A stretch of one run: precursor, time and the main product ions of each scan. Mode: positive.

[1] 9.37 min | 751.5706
mass,Intensity
117.0897,2
148.1167,1
175.1301,1
195.1211,1
227.1996,8
233.1716,1
252.1568,1
255.2283,3
256.2334,3
283.2647,4
284.2578,2
310.2768,1
312.2989,1
398.8076,1
523.3757,1
551.3934,1
580.4595,1
664.3391,1
679.4997,1
694.3098,1
721.5784,1
722.2472,1
747.5378,1
747.6245,1
748.5247,1
748.6255,4
749.6378,2
751.5686,100

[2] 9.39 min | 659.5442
mass,Intensity
227.1993,99
228.2041,12
255.2314,81
256.2340,12
257.2337,3
271.2345,2
283.2633,100
284.2661,20
285.2679,2

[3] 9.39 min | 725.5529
mass,Intensity
81.0678,2
113.1310,2
124.1223,2
135.1187,3
151.0726,2
155.0794,2
165.0926,2
177.1091,2
221.0753,2
227.2020,9
228.2016,3
241.1232,3
283.2632,3
294.2096,2
309.2821,5
311.2966,3
312.3068,4
313.2961,2
380.3096,2
409.3620,2
424.3794,2
427.3174,2
473.5368,2
488.4015,2
721.6043,10
722.5889,6
723.4416,2
725.5538,100

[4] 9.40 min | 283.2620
mass,Intensity
89.0565,17
90.8633,6
97.1014,14
239.1561,11
283.2637,100

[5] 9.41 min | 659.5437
mass,Intensity
109.1027,2
190.0887,2
199.1693,14
227.1996,100
228.2024,12
229.2122,6
255.2309,64
256.2355,6
272.1677,2
283.1821,3
283.2640,93
284.2651,15
309.2619,2
311.2938,13
312.2914,2
327.2811,2
356.2695,3
373.2765,3

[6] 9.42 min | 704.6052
mass,Intensity
135.1136,15
137.0603,13
145.0831,13
183.1388,11
227.1676,10
227.1984,100
228.1994,9
255.2291,27
273.2197,12
283.2001,15
283.2694,38
284.2613,15
309.2799,31
310.2801,9
311.2966,9
312.2674,9
312.2913,9
393.3148,9
507.3761,11
602.4196,15
667.5846,10
686.4802,7
695.1019,12
701.4850,14
701.8758,13
702.3948,12
702.5863,14
704.5988,58

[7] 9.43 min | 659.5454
mass,Intensity
121.1030,7
131.0825,5
149.1084,5
157.0750,5
187.1493,6
199.1509,7
199.1702,14
227.2013,100
228.2013,12
229.2102,5
249.1785,5
255.2283,28
280.3506,5
282.2873,4
283.2608,45
284.2649,12
285.2651,4
309.2664,5
311.2931,17
312.2977,6
352.3274,4
357.2827,5
607.3878,4
621.5184,3
639.5499,3
657.3739,8

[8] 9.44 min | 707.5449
mass,Intensity
107.0822,2
123.1129,1
131.0855,1
133.1043,2
135.0882,2
135.1154,1
184.0779,1
227.2000,3
233.1718,1
255.2351,4
279.1559,1
283.2673,4
299.2538,2
310.2798,3
311.3018,2
411.4075,1
413.2925,1
425.2754,2
564.5188,1
587.4956,2
678.2299,2
703.3625,2
704.4879,2
704.6022,3
705.5214,2
705.5485,2
705.6168,2
707.5444,100

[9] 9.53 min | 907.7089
mass,Intensity
117.0887,3
226.7836,3
227.2010,100
228.2049,12
255.2319,99
255.9716,2
256.2312,14
257.2203,2
271.2216,6
283.2635,80
284.2669,15
299.2545,3
311.2513,2
311.2944,80
312.2999,23
313.3019,7
327.2831,2
388.3066,2
415.3496,3
491.2130,2
550.4279,2
907.7068,4

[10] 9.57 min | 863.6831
mass,Intensity
227.2007,67
228.2056,11
255.2323,86
256.2362,26
283.2623,100
284.2658,30
311.2943,72
312.2961,14
387.3066,3

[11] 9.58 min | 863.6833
mass,Intensity
87.0454,3
177.1098,3
187.0501,2
227.1995,88
228.2029,14
229.2031,2
242.1256,3
255.2315,73
256.2347,11
271.2255,5
283.2639,100
284.2646,11
299.2574,2
311.2951,94
312.2516,2
312.2967,15
313.2943,3
343.2836,3
405.3262,3
495.3803,2

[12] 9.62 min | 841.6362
mass,Intensity
227.2012,1
229.2103,1
255.2310,3
256.2401,1
283.2662,2
284.2621,1
311.2910,1
312.2990,1
557.3713,1
581.5247,1
613.4183,1
785.4257,1
837.6833,2
838.7107,1
841.6375,100

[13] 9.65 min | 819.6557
mass,Intensity
83.0821,3
89.0565,3
110.9012,4
153.1053,3
188.2262,4
225.9098,2
227.2012,79
228.2009,9
229.2220,3
253.9878,3
255.2307,55
256.2302,5
283.2637,62
284.2716,11
285.2758,3
299.2564,3
311.2206,3
311.2940,100
312.2969,23
359.2814,3
490.3730,2

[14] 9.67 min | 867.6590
mass,Intensity
227.1984,7
310.2804,6
311.2918,7
405.1993,5
419.2265,5
431.1848,12
432.1936,8
432.2318,6
433.2004,5
433.2285,7
445.1974,6
446.2077,9
447.2183,11
459.2198,19
460.2292,17
461.2318,13
462.2541,5
505.2224,19
506.2258,5
519.2396,6
533.2540,59
534.2620,16
592.2687,25
593.2762,66
594.2780,17
864.7205,14
865.7263,12
867.6550,100

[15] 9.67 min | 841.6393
mass,Intensity
117.0872,1
123.1142,1
176.1201,1
193.1902,1
227.1950,2
228.2056,1
240.2402,1
255.2313,2
256.2321,1
283.2665,1
284.2636,2
285.1408,1
309.2766,2
310.2840,1
312.2958,1
558.3604,1
603.1833,1
613.4532,1
657.4208,1
745.3459,1
814.3400,1
836.0232,1
837.6907,3
839.7365,1
839.7576,1
841.6404,100

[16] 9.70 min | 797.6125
mass,Intensity
227.2008,1
255.2322,1
283.2608,1
311.2975,1
312.3026,1
793.6627,1
797.6115,100

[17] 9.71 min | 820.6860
mass,Intensity
227.1996,9
255.1346,2
255.2316,16
256.2396,3
282.0163,4
283.2617,8
284.2648,5
309.0857,1
309.2513,2
309.2880,5
310.2855,1
311.2936,8
312.2934,2
449.4311,1
564.3784,1
720.6163,1
759.3434,3
775.6375,1
805.9866,1
806.5419,2
807.6017,2
816.8865,1
817.5161,4
817.6031,2
817.7396,1
818.5726,2
818.6651,3
820.6902,100

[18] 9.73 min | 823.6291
mass,Intensity
123.1175,2
198.0846,2
227.1976,10
228.2059,5
264.2659,2
271.2283,2
283.2586,1
284.2621,2
285.2739,1
309.2711,1
310.2836,3
311.2922,1
338.3169,1
569.6059,1
573.3253,2
596.4003,2
615.4572,1
696.6700,1
797.6721,1
807.6293,2
818.6958,1
819.5787,1
819.8047,1
820.0219,1
820.6850,36
820.9066,2
821.7021,11
823.6273,100

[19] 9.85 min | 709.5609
mass,Intensity
160.1016,1
227.1930,1
251.9032,2
257.9650,1
285.6849,1
297.2855,1
308.2657,1
311.2924,1
312.2971,1
322.3520,1
453.3147,1
503.1752,1
534.4194,1
678.5207,1
700.0271,1
704.9818,1
707.2693,1
707.4601,1
709.5557,100

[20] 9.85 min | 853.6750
mass,Intensity
157.1005,1
257.8033,1
283.2619,2
284.2505,1
309.2787,1
312.2958,2
566.4296,1
597.4533,1
667.8924,1
737.6639,1
822.7164,1
835.8167,1
837.0284,1
849.6489,1
849.7260,1
851.6584,1
853.6739,100

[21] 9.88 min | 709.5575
mass,Intensity
125.0923,1
235.2391,1
252.8489,1
309.2760,1
311.2972,1
361.2754,1
427.3232,1
591.5110,1
624.5260,1
666.6656,1
679.1813,1
683.2473,1
700.3958,1
700.6278,1
706.6023,1
707.0911,1
707.3333,1
707.4674,1
707.5706,1
707.7311,1
709.5583,100

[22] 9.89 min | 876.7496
mass,Intensity
197.0800,2
241.2212,2
283.2625,26
284.2619,6
301.0887,2
303.2992,2
311.2927,16
312.2839,2
313.0532,1
326.3076,3
327.2842,2
372.3011,1
430.1953,2
488.4067,2
529.3661,1
535.2574,1
563.2575,1
579.2308,1
595.2714,3
598.3831,2
869.3428,1
872.6537,3
873.6328,1
874.6761,3
876.7491,100

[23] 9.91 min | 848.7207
mass,Intensity
95.0822,2
151.1486,3
283.2622,100
284.2683,11
285.2656,2
311.2952,86
312.2971,12
313.2967,2
569.4030,4
597.4250,2
598.4348,3
846.7109,2
848.7165,37

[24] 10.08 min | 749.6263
mass,Intensity
91.0526,5
107.0834,2
112.0028,2
117.0687,3
135.0828,3
136.1208,2
145.1000,3
147.1196,2
169.0606,2
175.1352,4
185.9865,3
201.0073,2
227.2089,4
228.1578,3
269.2204,4
304.1730,3
439.3519,2
471.7567,2
496.8248,4
505.3360,2
566.9989,4
632.9609,3
715.3441,3
718.7689,2
747.4949,5
747.5873,5
747.6423,3
749.6236,100

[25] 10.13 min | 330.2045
mass,Intensity
81.0675,9
111.0988,10
124.0856,100
125.0708,16
148.0899,10
151.1080,7
156.8717,10
165.1146,52
201.8622,10
204.8933,17
207.0940,8
207.1271,77
208.1262,10
208.8856,15
218.8670,9
226.8960,39
230.1380,17
231.1479,7
241.8808,13
244.9004,7
246.8651,22
264.8709,26
265.2556,11
276.8757,8
282.8858,57
284.8770,12
306.9089,11
308.9025,7

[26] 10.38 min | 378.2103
mass,Intensity
121.0654,8
134.9892,8
141.0025,13
155.0125,14
159.0121,9
162.9679,10
164.9924,10
201.0191,12
204.9396,8
211.0541,14
256.0646,8
258.8614,10
272.0613,10
278.0944,12
312.8108,12
314.8529,11
325.2000,9
331.2189,10
333.1507,15
333.1737,13
335.1680,63
336.1628,17
337.1865,27
345.1965,11
351.1805,8
353.1923,31
355.1953,100
356.1983,32

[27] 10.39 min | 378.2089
mass,Intensity
109.9872,7
153.0410,7
215.0457,8
227.0410,9
229.0512,9
237.0511,10
237.1022,9
251.8536,8
258.1057,7
259.0598,7
273.1139,13
302.1665,8
306.8312,9
331.3394,7
334.1570,13
335.1661,40
336.0234,7
337.1685,12
342.3468,8
350.8263,8
351.1607,14
353.1805,17
353.3354,10
353.8875,7
355.1906,100
356.1980,45
362.8499,8
371.9021,8

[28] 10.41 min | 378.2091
mass,Intensity
127.9886,32
140.9993,14
144.9948,16
155.0112,12
165.0001,13
167.0123,14
175.0155,12
201.0242,18
227.2005,24
238.0598,12
243.0681,13
248.9028,11
270.0995,14
283.1028,13
288.8766,13
331.2079,11
332.8648,23
333.1448,25
335.1688,30
336.1662,20
336.7998,12
351.1666,14
353.1729,44
353.8469,11
354.2053,18
355.1953,100
356.1997,13
375.2260,13

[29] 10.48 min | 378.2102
mass,Intensity
119.0890,9
156.9944,8
165.0327,10
166.0084,10
169.9986,11
173.9983,9
193.0689,15
227.1981,11
229.0648,12
250.8449,10
255.0731,10
257.1023,8
267.8449,8
279.0953,9
283.8360,12
290.8453,9
313.1493,9
317.3793,9
331.1381,9
333.1494,23
335.1646,60
336.1781,14
337.1807,27
342.8528,11
353.1780,39
355.1919,100
356.1961,11
357.2186,11

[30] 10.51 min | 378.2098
mass,Intensity
126.9605,9
155.0146,8
165.0351,9
187.0079,12
193.0220,9
215.0339,11
225.0350,8
227.2052,10
255.0688,16
276.8834,10
285.1313,8
319.3224,8
323.7929,11
328.8227,9
329.1150,8
330.7766,9
332.8581,9
333.1676,12
334.1740,8
335.1659,55
336.3348,11
337.1828,27
346.3188,11
353.1656,15
353.1988,23
354.2120,9
355.1909,100
356.1972,26

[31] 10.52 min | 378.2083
mass,Intensity
86.0316,6
138.9849,10
153.0318,9
162.1387,7
165.0018,9
165.0393,7
166.9982,12
192.9939,10
201.9989,9
243.8736,10
252.8664,9
257.8294,8
264.0754,7
294.8019,8
313.1984,6
333.1561,8
335.1705,25
335.8548,7
336.1750,11
337.1827,13
353.1856,26
354.2031,10
355.1939,100
356.0349,7
356.1962,13
357.1996,11
362.3039,7
373.2048,8

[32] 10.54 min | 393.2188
mass,Intensity
136.9888,12
146.9774,11
149.0251,19
153.0357,13
182.0414,14
197.0692,15
238.8566,12
251.2060,11
268.0786,11
293.2908,12
307.1330,17
309.7898,19
311.1678,13
311.8741,13
318.8557,13
325.1449,19
327.1559,28
328.3501,12
328.8586,12
329.1779,35
330.1723,13
330.8302,14
333.3586,12
336.8109,17
345.1804,17
347.1881,100
348.1844,19
365.1983,17

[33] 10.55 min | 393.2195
mass,Intensity
111.9682,21
116.9672,26
131.9770,22
140.9981,30
149.0187,36
173.0275,16
173.9960,24
217.0563,17
229.1836,21
244.0240,17
269.0532,19
276.0834,16
308.1352,20
309.1612,25
311.1612,26
327.1654,34
329.1241,24
329.1776,49
331.1837,16
336.1772,26
345.1897,50
347.1830,100
348.2014,25
363.8445,19
365.1988,50
366.2036,17
372.1936,22
382.7651,17

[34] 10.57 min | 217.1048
mass,Intensity
113.9595,17
127.9847,13
131.9732,6
133.9238,6
139.9594,9
145.9714,9
146.9651,9
158.9713,11
159.9672,12
169.9438,8
180.9667,8
201.0181,10
211.9862,5
217.1036,100

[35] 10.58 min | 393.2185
mass,Intensity
89.0572,12
115.9781,12
132.9517,13
149.0221,58
150.9775,15
151.0254,22
151.9942,26
156.9944,24
165.0384,19
167.0332,16
179.0542,12
187.9718,14
193.0646,12
283.0922,15
311.0525,14
311.1903,13
315.8241,19
325.1546,15
327.1508,15
327.1852,13
329.1844,29
345.1862,20
347.1931,100
348.1860,29
350.1795,12
365.2056,17
370.2083,28
377.2999,13

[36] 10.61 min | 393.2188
mass,Intensity
131.9727,15
140.9973,35
149.0208,38
163.0253,15
171.0352,21
177.0357,17
179.0474,20
185.0036,18
186.0403,16
243.0599,15
249.9275,22
253.0046,16
255.1066,16
270.9403,16
277.1113,15
282.8833,18
294.8449,18
305.1261,15
306.8175,15
315.8310,18
327.1579,15
329.1681,59
330.1804,35
336.1762,17
338.8130,18
347.1853,100
358.8352,17
365.1958,32

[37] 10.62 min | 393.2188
mass,Intensity
90.9448,12
108.9607,9
138.9825,10
139.0096,10
149.0174,18
155.9670,9
159.9809,17
180.9963,9
181.0210,10
185.0307,11
203.0545,11
207.0459,13
227.1973,9
249.1501,10
307.1253,11
312.1807,9
318.7941,9
327.1721,24
329.1750,40
336.1747,18
336.8005,19
347.1863,100
348.1892,20
352.1917,10
364.9030,9
365.1971,38
371.1909,16
388.2150,11

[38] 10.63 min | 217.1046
mass,Intensity
113.9617,9
124.8411,16
129.9653,13
131.9560,9
131.9730,27
139.9529,4
154.9406,10
175.9741,17
177.9791,11
184.9451,10
193.8504,21
205.9288,17
209.0643,12
212.9423,11
217.1016,100

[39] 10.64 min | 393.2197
mass,Intensity
91.0501,13
115.9831,17
149.0219,19
155.9896,12
179.0567,15
191.0185,13
203.9679,13
208.8801,14
227.2025,15
258.8751,16
283.1017,13
286.8650,17
297.1051,15
307.1368,20
312.8224,13
317.9863,18
320.0385,19
325.1418,39
327.8917,12
329.1801,20
335.9154,13
347.1862,100
348.1814,16
353.1955,16
365.1939,13
366.1875,24
370.2041,13
371.1861,27

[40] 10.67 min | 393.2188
mass,Intensity
84.9579,12
113.9630,18
126.9874,12
149.0162,20
168.9206,12
194.0054,11
204.8834,11
219.0818,12
246.8324,13
251.0745,12
252.8239,12
257.0768,22
279.0891,11
283.1005,24
303.1033,12
310.8452,16
325.1555,22
326.1772,11
327.1636,10
329.1790,16
336.8400,10
344.8147,12
347.1892,100
348.1911,29
356.8557,14
359.8166,11
365.2049,24
366.1984,11

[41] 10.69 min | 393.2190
mass,Intensity
116.9448,14
155.0152,33
159.9836,14
173.9967,14
181.0728,15
185.9939,15
186.9976,18
218.1590,24
252.0766,18
265.0996,17
289.1294,14
301.1104,16
309.1557,17
322.3398,24
327.1707,15
329.1879,33
333.3286,17
335.1723,20
342.8360,20
343.8483,15
345.1936,29
347.1872,100
348.1961,40
349.1944,16
350.7997,15
365.1988,64
365.8598,18
371.2033,20

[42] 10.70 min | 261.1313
mass,Intensity
84.9345,11
132.9680,11
135.9687,13
136.1169,12
136.9519,20
151.0075,8
164.8843,8
165.9592,9
167.0046,7
190.9527,10
195.9790,9
197.0048,11
197.8916,8
199.1049,10
211.0269,8
213.9028,10
213.9950,7
218.9933,12
222.8998,11
232.8944,10
233.1332,13
237.9189,13
237.9445,8
238.8804,10
254.8849,20
255.9196,14
259.1260,8
261.1321,100

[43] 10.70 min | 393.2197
mass,Intensity
127.9971,16
130.9796,14
132.9758,12
139.9685,16
149.0239,24
171.0184,13
176.9941,14
188.0094,14
243.0534,13
248.1463,17
261.1225,17
289.8131,15
307.1334,17
320.8275,22
322.0896,15
326.9173,17
327.1610,29
329.1798,33
330.1876,18
336.1943,13
336.8102,16
340.8461,15
341.8528,18
347.1893,100
348.2087,13
356.8261,15
370.2011,13
391.2822,14

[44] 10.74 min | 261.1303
mass,Intensity
84.0442,11
115.9752,8
121.0632,8
165.0196,8
168.9032,15
170.9429,11
173.8232,10
174.0031,5
178.9224,12
209.0127,7
209.0295,6
224.9207,13
226.8988,22
232.0647,11
236.8768,7
247.9945,14
250.2576,6
251.0626,11
261.1314,100

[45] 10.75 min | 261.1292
mass,Intensity
74.9355,6
95.0867,9
110.0730,10
121.0282,9
167.0131,10
177.9044,8
178.9970,14
183.8964,16
190.9613,11
208.8789,9
219.9343,11
222.8997,8
225.1719,11
229.0456,13
236.8402,8
237.0067,20
240.8541,13
244.1667,6
252.8745,16
253.8767,13
254.8404,5
258.8680,10
261.1295,100

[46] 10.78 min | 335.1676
mass,Intensity
113.9681,15
118.9749,14
134.9747,14
151.0924,19
151.1426,14
152.0268,15
159.9865,14
164.9983,15
167.9887,21
177.9881,17
183.9743,17
187.0002,14
191.9280,17
193.0114,14
215.0536,30
215.8968,18
226.9949,14
227.2161,20
250.0599,14
253.8768,20
258.0095,14
271.8730,15
274.8885,16
309.8758,30
313.8642,21
323.8462,16
333.1469,23
335.1682,100

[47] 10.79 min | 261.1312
mass,Intensity
84.0092,7
132.9567,12
149.9716,9
168.9194,9
179.9670,6
190.8676,8
195.0452,10
196.9910,7
206.9106,11
216.9173,8
219.9297,16
221.9448,12
222.8480,7
226.8991,6
229.1405,13
236.8832,8
237.9063,8
237.9453,9
238.9472,11
243.2138,9
254.8524,15
255.9105,8
259.1188,10
261.1287,100

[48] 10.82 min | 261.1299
mass,Intensity
154.9400,7
159.9663,7
165.8923,7
170.0005,6
172.9411,7
174.8833,6
185.9286,7
185.9957,4
187.8949,5
229.1427,7
235.0569,5
236.8813,3
236.9041,9
236.9508,6
237.0041,5
237.9490,12
244.8642,7
252.8406,5
255.9172,12
261.1303,100

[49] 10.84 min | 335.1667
mass,Intensity
83.0844,19
90.9491,19
115.9628,19
138.9829,25
143.9558,20
151.9920,21
195.0395,25
200.0324,25
204.8366,27
204.9549,24
226.8923,43
227.2012,37
256.0771,27
264.9169,23
269.0843,42
274.8083,19
276.8735,23
282.8785,21
296.1382,24
298.1209,19
309.8703,20
311.8646,21
313.1452,26
314.1340,25
317.0199,21
333.1518,27
333.1781,28
335.1700,100

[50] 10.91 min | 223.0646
mass,Intensity
74.9522,27
97.9660,40
102.0561,16
111.9656,15
113.9613,17
115.9790,18
118.9645,13
131.9719,53
139.9556,15
141.9701,31
149.0231,24
154.9103,16
154.9850,26
157.9696,17
159.9694,100
164.9742,23
170.9755,20
174.9958,24
177.9786,76
182.9806,20
188.1214,18
192.9989,33
197.9845,29
201.9812,23
204.1199,21
210.0163,28
218.9574,17
223.0629,18

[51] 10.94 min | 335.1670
mass,Intensity
111.9819,19
122.9891,15
123.1217,21
132.9738,16
144.9583,21
158.9868,23
189.8778,15
190.8740,15
194.0053,16
199.0029,16
207.0905,22
214.0645,17
217.9119,15
227.2141,28
237.0563,16
271.0977,20
273.8688,25
275.8405,18
282.8791,27
283.0983,25
289.2045,20
291.8558,15
293.6868,20
309.8691,20
310.8781,18
312.8734,16
333.1514,45
335.1653,100

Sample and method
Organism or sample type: Homo sapiens
Acquired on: maXis
This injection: method: maXis QTOF LC-MS
Title: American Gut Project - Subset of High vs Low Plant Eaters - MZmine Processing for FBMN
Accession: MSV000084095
